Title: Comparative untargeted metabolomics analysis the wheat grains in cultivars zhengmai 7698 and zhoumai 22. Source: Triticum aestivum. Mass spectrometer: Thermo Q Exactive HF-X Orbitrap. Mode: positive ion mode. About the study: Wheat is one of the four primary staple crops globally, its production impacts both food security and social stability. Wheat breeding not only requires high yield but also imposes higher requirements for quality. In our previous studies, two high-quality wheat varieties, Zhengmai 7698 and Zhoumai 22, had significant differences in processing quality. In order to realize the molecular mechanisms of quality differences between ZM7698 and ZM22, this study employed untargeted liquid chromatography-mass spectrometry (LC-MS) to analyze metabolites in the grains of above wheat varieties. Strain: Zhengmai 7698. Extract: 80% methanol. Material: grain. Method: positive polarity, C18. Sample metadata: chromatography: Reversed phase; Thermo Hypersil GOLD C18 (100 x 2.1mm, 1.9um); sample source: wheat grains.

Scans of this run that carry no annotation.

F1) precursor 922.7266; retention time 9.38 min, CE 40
strong (>30%): 300.9597 318.2110 336.2220 364.2145
medium (5-30%): 114.1051 261.1009 301.0204 301.0678 557.4883 569.1138

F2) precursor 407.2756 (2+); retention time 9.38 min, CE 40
strong (>30%): 86.0970 124.9999 129.5245 157.5376 184.0735 240.0997 267.6469 313.2048 407.2749
medium (5-30%): 56.9656 104.1074 112.9913 138.5297 148.5320 181.0264 268.1484 276.6520 295.1948 318.2110 331.2157 336.2216 574.4507

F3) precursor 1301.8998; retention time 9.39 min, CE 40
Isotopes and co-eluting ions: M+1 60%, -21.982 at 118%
strong (>30%): 184.0734
medium (5-30%): 104.1073 125.0000 520.3397 782.5690 1301.9028
weak (<5%): 98.9845 300.9643 806.5672

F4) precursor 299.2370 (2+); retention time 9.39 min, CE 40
strong (>30%): 159.6087 168.6140 299.2365
medium (5-30%): 55.0550 160.1106 169.1158 175.6220
weak (<5%): 56.9655 69.0704 140.5827 177.6194 180.1222 238.1113 240.1269

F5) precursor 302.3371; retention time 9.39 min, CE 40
strong (>30%): 216.0480 216.0810 216.0995

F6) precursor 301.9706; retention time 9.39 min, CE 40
strong (>30%): 302.2453
weak (<5%): 300.9640 302.1619

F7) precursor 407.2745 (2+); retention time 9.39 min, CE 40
strong (>30%): 86.0969 124.9998 129.5243 157.5373 184.0734 240.0994 267.6468 313.2047 407.2750
medium (5-30%): 56.9655 104.1071 120.5191 138.5295 148.5320 181.0258 268.1487 276.6523 295.1941 314.2068 331.2153 336.2206 574.4497

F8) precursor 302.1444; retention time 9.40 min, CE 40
strong (>30%): 214.5560

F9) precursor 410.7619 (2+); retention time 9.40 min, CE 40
strong (>30%): 83.0860 86.0969 319.1943 337.2048 502.3287
medium (5-30%): 57.0707 69.0705 71.0736 81.0704 95.0860 97.0652 97.1015 109.0650 125.0000 163.0155 184.0734 270.6412 320.1978 338.2082 351.2208 503.3318 504.3420

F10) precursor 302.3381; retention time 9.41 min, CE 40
strong (>30%): 213.5690

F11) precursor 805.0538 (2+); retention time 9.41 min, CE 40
strong (>30%): 146.9817 621.4848 745.4767 746.4807
medium (5-30%): 599.5022 622.4889
weak (<5%): 121.1010 123.1167 133.1011 135.1165 300.9832 465.2378

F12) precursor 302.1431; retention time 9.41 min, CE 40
strong (>30%): 216.0797

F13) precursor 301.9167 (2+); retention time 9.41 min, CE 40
strong (>30%): 213.6494
medium (5-30%): 213.6253

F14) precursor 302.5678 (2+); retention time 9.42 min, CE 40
strong (>30%): 300.9580

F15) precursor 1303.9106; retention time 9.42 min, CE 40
strong (>30%): 184.0735
medium (5-30%): 104.1073 125.0001 185.0768 300.9607 520.3401 784.5817 1303.9253
weak (<5%): 98.9844 521.3411 783.5701

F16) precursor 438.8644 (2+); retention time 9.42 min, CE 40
strong (>30%): 159.6089 168.6142 299.2369 299.7387
medium (5-30%): 160.1107 169.1160 175.6223 319.1942 337.2044
weak (<5%): 177.6195 300.2399 393.2317

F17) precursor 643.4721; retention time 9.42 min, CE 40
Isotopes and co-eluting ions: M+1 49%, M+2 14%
strong (>30%): 318.2104 336.2212 364.2158
medium (5-30%): 84.9602 300.9513 316.1945 334.2061 365.2194
weak (<5%): 216.0739 216.0943 337.2241

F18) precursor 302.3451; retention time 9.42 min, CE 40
strong (>30%): 215.3309

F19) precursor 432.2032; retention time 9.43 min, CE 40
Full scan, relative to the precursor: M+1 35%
strong (>30%): 302.2454
medium (5-30%): 90.9772 213.8037 293.2365 299.2371 303.2490
weak (<5%): 226.9515

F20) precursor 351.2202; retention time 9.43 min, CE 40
strong (>30%): 319.1928 337.2018
medium (5-30%): 56.9656 90.9772 110.9757 320.1974 323.2443 324.2204 338.2071 351.2219
weak (<5%): 71.9525 84.9602 128.9863 300.9609 335.2103

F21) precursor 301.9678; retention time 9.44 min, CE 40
strong (>30%): 213.8148
medium (5-30%): 213.8409

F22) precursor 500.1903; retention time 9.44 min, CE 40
strong (>30%): 90.9771 220.9348 300.9663 302.2457
medium (5-30%): 62.9822 158.9638 164.9305 195.0037 220.9563 226.9516 227.9556 236.1497 439.2147 457.2349 461.2037
weak (<5%): 81.0702 86.0964 186.0770 198.9743 205.8763 262.2546 461.8244

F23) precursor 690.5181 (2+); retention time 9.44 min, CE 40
strong (>30%): 184.0740 217.9240 319.1940 337.2044 502.3287
medium (5-30%): 124.9998 198.9745 300.9662 320.1983 338.2068 362.2249 410.7604 411.2621 411.3588 411.7660 462.2057 503.3331 504.3435 529.3341 549.4794 554.2543 998.4688

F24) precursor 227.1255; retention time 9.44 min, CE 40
strong (>30%): 90.9769
medium (5-30%): 158.9641

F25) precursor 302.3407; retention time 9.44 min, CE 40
strong (>30%): 302.2452
weak (<5%): 300.9385 300.9793 302.1646 302.3505

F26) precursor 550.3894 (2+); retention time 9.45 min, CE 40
strong (>30%): 86.0970 319.1945 337.2050 502.3292
medium (5-30%): 125.0000 163.0158 184.0736 214.2745 214.3005 300.9583 320.1982 338.2089 351.2207 410.7615 411.2623 503.3323
weak (<5%): 81.0702 95.0857 270.6414 360.2196 443.2539 504.3422

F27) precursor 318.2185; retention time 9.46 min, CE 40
strong (>30%): 56.9655 109.9917
medium (5-30%): 71.9526 84.9603 96.9840 97.9678 110.9757 114.9944 128.0021 128.9863 141.0226 142.0172 146.0127 170.0484 171.0336 184.0650 214.0721 226.1114 238.1114 240.1270 252.1286 316.1952

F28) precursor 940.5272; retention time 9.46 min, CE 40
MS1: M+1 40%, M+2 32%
strong (>30%): 146.9821 216.0769 216.0970 300.9672 745.4755 804.5508
medium (5-30%): 86.0969 216.0573 216.1179 230.9642 710.5980

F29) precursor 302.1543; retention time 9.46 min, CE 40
strong (>30%): 216.0566 216.0923

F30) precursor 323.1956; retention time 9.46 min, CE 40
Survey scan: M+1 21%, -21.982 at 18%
strong (>30%): 323.1956
weak (<5%): 215.8115 300.9627

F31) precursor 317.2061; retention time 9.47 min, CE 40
strong (>30%): 56.9655 317.2087
medium (5-30%): 71.9524 97.9678 110.9755 128.9860
weak (<5%): 62.9824 72.9603 84.9602 105.0013 119.0171 123.0118 137.0266 143.0013 146.9961 153.0226 171.0327 185.0479 199.0638 227.0954 239.0960 279.1265

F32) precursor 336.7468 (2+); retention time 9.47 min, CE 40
strong (>30%): 55.0550 67.0549 69.0705 81.0704 83.0861 95.0859 109.1015 131.0017 197.1195 336.7473
medium (5-30%): 57.0342 79.0548 93.0703 97.1016 107.0859 121.1013 123.1168 149.0121 214.7403 245.2262 263.2372 319.1935

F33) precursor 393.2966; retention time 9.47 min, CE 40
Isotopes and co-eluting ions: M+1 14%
strong (>30%): 319.1943 337.2048 393.2972
medium (5-30%): 56.9655 320.1980 338.2083 351.2201
weak (<5%): 97.9678 110.9758 128.9860 325.2017 360.2188

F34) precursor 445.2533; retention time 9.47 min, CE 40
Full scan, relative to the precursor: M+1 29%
strong (>30%): 377.2662
medium (5-30%): 73.0475 90.9771 91.0578 149.0447 167.0556 215.8112 225.0429 359.0282 378.2702
weak (<5%): 342.9965 360.0295 429.0880

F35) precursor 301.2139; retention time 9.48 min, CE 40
strong (>30%): 131.0187 215.0074
medium (5-30%): 67.0547 77.0089 113.0084 214.9813

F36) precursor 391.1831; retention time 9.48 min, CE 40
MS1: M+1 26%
strong (>30%): 323.1957
medium (5-30%): 324.1994
weak (<5%): 90.9772

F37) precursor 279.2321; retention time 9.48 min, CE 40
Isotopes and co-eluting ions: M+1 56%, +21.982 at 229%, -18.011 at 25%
strong (>30%): 55.0549 67.0548 69.0704 81.0703 83.0860 95.0858 97.1015 109.1013 245.2261 263.2365
medium (5-30%): 57.0706 93.0703 100.0760 107.0858 114.0915 119.0856 121.1012 123.1168 133.1011 135.1167 147.1167 149.1324

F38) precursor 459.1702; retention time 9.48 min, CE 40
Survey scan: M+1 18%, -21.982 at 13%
strong (>30%): 323.1956
medium (5-30%): 90.9771 146.9817 313.2738 324.1995 391.1837
weak (<5%): 57.0706

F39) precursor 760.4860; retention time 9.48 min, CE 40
strong (>30%): 184.0732
medium (5-30%): 86.0969 124.9999
weak (<5%): 60.0815 124.9377 167.9798

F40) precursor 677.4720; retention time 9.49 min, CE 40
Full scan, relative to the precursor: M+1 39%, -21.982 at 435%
strong (>30%): 300.9667 323.1956 677.4639
medium (5-30%): 63.9962 184.0743 247.7292 382.2888
weak (<5%): 179.2016

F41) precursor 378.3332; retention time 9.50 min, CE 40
strong (>30%): 300.9605

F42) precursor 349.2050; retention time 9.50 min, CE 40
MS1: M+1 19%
strong (>30%): 317.1786
medium (5-30%): 56.9643 318.1775 321.2458 335.1892 336.2231
weak (<5%): 110.9739

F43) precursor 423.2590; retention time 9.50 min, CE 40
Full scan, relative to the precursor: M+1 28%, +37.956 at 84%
strong (>30%): 133.0347 161.0296 321.2274
medium (5-30%): 151.0453 162.0315 303.2168 322.2308 335.2427 339.2379 377.2543 423.2586
weak (<5%): 67.0549 85.0137 95.0860 103.0242 113.0086 115.0240 131.0190 179.0408 300.9503 378.2565

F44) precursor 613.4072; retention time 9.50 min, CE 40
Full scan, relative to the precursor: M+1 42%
strong (>30%): 613.4057
weak (<5%): 58.0104 81.0705 90.9770 95.0504 113.0279 203.0527 273.1783 300.9751 409.1549

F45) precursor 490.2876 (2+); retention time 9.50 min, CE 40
strong (>30%): 319.1942 350.1667 490.2864
medium (5-30%): 81.0705 85.0289 95.0860 97.0288 98.9758 110.9756 158.9965 170.9965 320.1980 337.2047 337.2722 350.6683
weak (<5%): 73.0290 91.0395 109.1014 128.9859 217.0206 219.0174 338.2082

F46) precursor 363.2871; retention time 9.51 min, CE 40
strong (>30%): 84.9602 90.9771 318.2104 336.2208 363.2874
medium (5-30%): 56.9655 158.9641 226.9514 316.1946 334.2052
weak (<5%): 96.9839 109.9915 128.0019 238.1117 314.1782 350.2364

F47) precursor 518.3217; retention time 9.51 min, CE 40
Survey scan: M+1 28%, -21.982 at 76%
strong (>30%): 104.1102 146.9854 459.2476 518.3193
medium (5-30%): 57.0690 57.0726 71.0835 71.0885 86.0929 86.0995 95.0888 104.1013 146.9708 313.2734
weak (<5%): 51.0275 85.1043 460.2521 475.2138

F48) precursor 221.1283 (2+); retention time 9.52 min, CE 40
strong (>30%): 90.9771 221.1286
medium (5-30%): 58.0659 95.0860 213.9057
weak (<5%): 67.0550 81.0704 96.0815 109.1018 138.0912

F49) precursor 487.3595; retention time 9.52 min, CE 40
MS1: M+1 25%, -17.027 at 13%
strong (>30%): 487.3608
weak (<5%): 90.9772 136.9310 142.9388 154.9416 172.9524 220.9354 282.9037 288.9221 300.9491 300.9910 305.1574 319.2003 350.8897 357.1209 418.8781 455.1905 473.1982

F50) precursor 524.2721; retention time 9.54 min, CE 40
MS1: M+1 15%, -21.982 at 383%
strong (>30%): 124.9377 167.9798 184.0735 463.2195 524.2722
medium (5-30%): 62.9825 86.0969 125.0002 185.0770 186.0780
weak (<5%): 142.9484 185.9902 300.9759 464.2206

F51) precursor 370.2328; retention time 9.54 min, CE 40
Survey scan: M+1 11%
strong (>30%): 73.0474 90.9771 91.0579 285.0095 302.2456 355.0702
medium (5-30%): 107.0524 268.9786 300.9601 302.2831 303.2489
weak (<5%): 266.9995

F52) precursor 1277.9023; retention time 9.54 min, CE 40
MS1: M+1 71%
strong (>30%): 184.0734
medium (5-30%): 104.1073 124.9999 496.3398 782.5688 1277.9039
weak (<5%): 98.9846 213.7756 783.5716

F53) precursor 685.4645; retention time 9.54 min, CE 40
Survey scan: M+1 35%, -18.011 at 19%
strong (>30%): 685.4553
medium (5-30%): 217.1005
weak (<5%): 52.0134 55.0794 105.8583 248.8604 274.0640 300.9632 317.2076 534.0755 546.0432 624.8406

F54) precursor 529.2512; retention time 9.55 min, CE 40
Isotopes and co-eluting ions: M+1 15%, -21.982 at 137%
strong (>30%): 198.9743 529.2511
medium (5-30%): 124.9376 213.9001 216.9850 437.2038
weak (<5%): 104.1073 142.9481

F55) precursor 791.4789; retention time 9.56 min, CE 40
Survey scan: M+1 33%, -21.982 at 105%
strong (>30%): 184.0736 198.9745 791.4780
medium (5-30%): 86.0969 124.9377 124.9999 176.9925 185.0769 213.8368 216.9848 300.9711
weak (<5%): 104.1073 195.0035 213.8112 437.2027 461.1982

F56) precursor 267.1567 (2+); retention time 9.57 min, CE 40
strong (>30%): 104.1074 129.5245 138.5296 148.5322 157.5376 184.0736 267.1566
medium (5-30%): 56.9655 57.0707 71.0861 86.0969 112.9913 120.5192 125.0000 131.0018 164.5453 180.9571 210.9681 240.0999 258.6417 276.6525 313.2054

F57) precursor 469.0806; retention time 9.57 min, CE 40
strong (>30%): 469.0811
weak (<5%): 64.9778 90.9771 135.0023 162.0344 213.9660 213.9982 214.0354 214.0728 300.9551 306.9251 329.1711 401.2694 437.2065 450.4656

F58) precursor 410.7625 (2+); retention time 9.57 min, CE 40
strong (>30%): 86.0969 319.1943 337.2049 502.3289
medium (5-30%): 67.0549 71.0736 81.0704 83.0861 95.0860 124.9999 163.0155 180.9573 184.0733 213.7278 320.1978 338.2086 339.2206 351.2206 503.3323 504.3425
weak (<5%): 69.0705 110.9755

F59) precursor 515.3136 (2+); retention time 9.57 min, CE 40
strong (>30%): 104.1073 515.3136
medium (5-30%): 86.0970 180.9574 184.0735 198.9680 478.3287 485.7769
weak (<5%): 105.1107 125.0001 162.9470 213.9830 486.2782 926.5203

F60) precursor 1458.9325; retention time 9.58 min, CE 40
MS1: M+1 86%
strong (>30%): 104.1073 459.2475 518.3212
medium (5-30%): 146.9815 313.2733 519.3247
weak (<5%): 300.9685

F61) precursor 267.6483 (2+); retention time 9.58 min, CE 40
strong (>30%): 104.1074 129.5245 138.5297 148.5322 157.5376 184.0735 267.6472
medium (5-30%): 56.9656 57.0707 69.0706 71.0863 83.0862 86.0970 97.1018 112.9913 120.5193 131.0016 164.5456 180.9576 251.2370 258.6419 276.6522

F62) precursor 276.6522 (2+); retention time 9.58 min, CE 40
strong (>30%): 62.5090 84.9605 104.1073 140.5426 149.5485 150.0501 150.5470 184.0742 267.6476 268.1488 300.9418 300.9853
medium (5-30%): 67.0545 86.6245 98.5514 98.9404 111.4666 114.0919 239.2393 332.7891 498.8694 505.1511

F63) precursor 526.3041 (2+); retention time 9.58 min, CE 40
strong (>30%): 104.1073
medium (5-30%): 86.0970 180.9574 198.9681 203.0081 262.0811 845.4009 846.4055
weak (<5%): 162.9468 214.7385 526.2986 577.1597 948.5045
